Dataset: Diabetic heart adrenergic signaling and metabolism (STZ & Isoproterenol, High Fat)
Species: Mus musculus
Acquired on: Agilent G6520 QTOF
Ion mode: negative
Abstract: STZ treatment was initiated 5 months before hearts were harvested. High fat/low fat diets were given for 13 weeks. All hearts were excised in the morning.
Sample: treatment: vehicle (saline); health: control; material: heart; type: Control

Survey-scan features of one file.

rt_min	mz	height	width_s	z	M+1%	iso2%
3.98	785.465	2.2e3	30	-	-	-
3.98	451.264	1.7e3	19	-	-	-
3.98	827.485	1.5e3	38	-	-	-
3.98	609.460	1.1e3	9	-	-	-
3.98	832.473	1.1e3	14	-	-	-
3.99	492.271	2.0e3	16	-	-	-
3.99	839.517	1.7e3	28	-	-	-
3.99	218.022	1.5e3	46	-	-	-
3.99	752.515	1.3e3	28	-	-	-
3.99	443.114	1.2e3	9	-	-	-
4.01	216.023	3.6e3	69	-	-	-
4.01	823.547	2.7e3	71	-	-	-
4.01	493.281	2.5e3	15	-	-	-
4.01	420.289	1.6e3	14	-	-	-
4.01	397.312	1.5e3	29	-	-	-
4.01	318.992	1.4e3	38	-	-	-
4.01	849.554	1.2e3	31	-	-	-
4.03	795.488	2.8e3	25	-	-	-
4.03	379.223	2.6e3	14	-	-	-
4.03	794.513	1.9e3	19	-	-	-
4.03	616.445	1.7e3	13	-	-	-
4.03	946.596	1.4e3	27	-	-	-
4.03	611.473	1.4e3	12	-	-	-
4.04	824.525	3.0e3	33	-	-	-
4.04	345.230	2.8e3	15	-	-	-
4.04	376.207	2.3e3	17	-	-	-
4.04	161.035	1.9e3	31	-	-	-
4.04	983.776	1.3e3	7	-	-	-
4.04	243.048	1.3e3	17	-	-	-
4.06	784.461	4.2e3	31	-	-	-
4.06	337.178	4.2e3	14	-	-	-
4.06	585.460	3.6e3	14	1	41	-
4.06	656.547	2.6e3	27	1	47	-
4.06	1070.783	2.3e3	16	-	-	-
4.06	800.522	1.7e3	37	-	-	-
4.06	1071.767	1.5e3	11	1	93	-
4.06	717.496	1.4e3	38	-	-	-
4.06	1096.775	1.2e3	11	-	-	-
4.06	362.222	1.2e3	8	-	-	-
4.06	682.561	1.1e3	47	-	-	-
4.08	363.307	3.6e3	18	1	38	-
4.08	834.480	2.4e3	34	1	58	-
4.08	640.517	2.4e3	25	1	64	-
4.08	1058.740	2.0e3	18	1	71	-
4.08	796.502	1.5e3	20	-	-	-
4.08	1083.744	1.3e3	20	-	-	-
4.08	1092.799	1.1e3	18	-	-	-
4.08	780.520	1.1e3	33	-	-	-
4.09	1062.767	2.7e3	13	1	62	-
4.09	619.453	2.5e3	26	-	-	-
4.09	643.529	1.2e3	8	-	-	-
4.09	1106.745	1.2e3	9	-	-	-
4.09	786.481	1.2e3	11	-	-	-
4.11	361.216	4.3e3	19	-	-	-
4.11	418.276	3.3e3	16	-	-	-
4.11	271.226	2.8e3	7	-	-	-
4.11	261.208	2.3e3	12	-	-	-
4.11	981.762	2.2e3	9	1	58	-
4.11	1034.740	2.1e3	17	1	67	-
4.11	174.021	1.6e3	11	-	-	-
4.11	737.506	1.3e3	19	-	-	-
4.11	684.573	1.2e3	8	-	-	-
4.13	463.303	2.3e3	18	-	-	-
4.13	559.445	1.5e3	13	-	-	-
4.13	180.048	1.4e3	34	-	-	-
4.13	134.885	1.4e3	56	-	-	-
4.14	557.431	3.9e3	10	1	41	-
4.14	85.023	1.7e3	64	-	-	-
4.14	1082.740	1.7e3	22	-	-	-
4.14	333.193	1.5e3	13	-	-	-
4.14	457.265	1.4e3	8	-	-	-
4.16	1042.801	2.3e3	12	1	75	-
4.16	852.512	1.8e3	37	-	-	-
4.16	685.367	1.3e3	27	-	-	-
4.18	89.018	4.2e3	41	-	-	-
4.18	435.276	3.8e3	12	1	34	-
4.18	1036.755	2.6e3	14	1	55	-
4.18	237.208	2.5e3	5	-	-	-
4.18	394.276	1.9e3	8	-	-	-
4.18	143.026	1.7e3	59	-	-	-
4.18	1198.175	1.2e3	9	-	-	-
4.18	845.509	8.1e2	6	-	-	-
4.19	850.525	1.9e3	47	1	61	-
4.19	821.503	1.7e3	17	-	-	-
4.19	533.432	1.3e3	7	-	-	-
4.19	71.008	1.2e3	21	-	-	-
4.19	862.517	9.3e2	17	-	-	-
4.19	531.415	8.7e2	5	-	-	-
4.21	239.115	2.2e3	12	-	-	-
4.21	347.240	1.6e3	13	-	-	-
4.21	433.264	1.4e3	10	-	-	-
4.21	335.203	1.3e3	14	-	-	-
4.21	481.295	8.3e2	6	-	-	-
4.23	1174.178	3.2e3	9	1	37	-
4.23	467.296	2.9e3	6	-	-	-
4.23	174.017	2.0e3	11	-	-	-
4.23	851.519	1.1e3	18	-	-	-
4.23	357.191	9.5e2	7	-	-	-
4.23	128.059	8.6e2	32	-	-	-
4.24	263.187	2.1e3	8	-	-	-
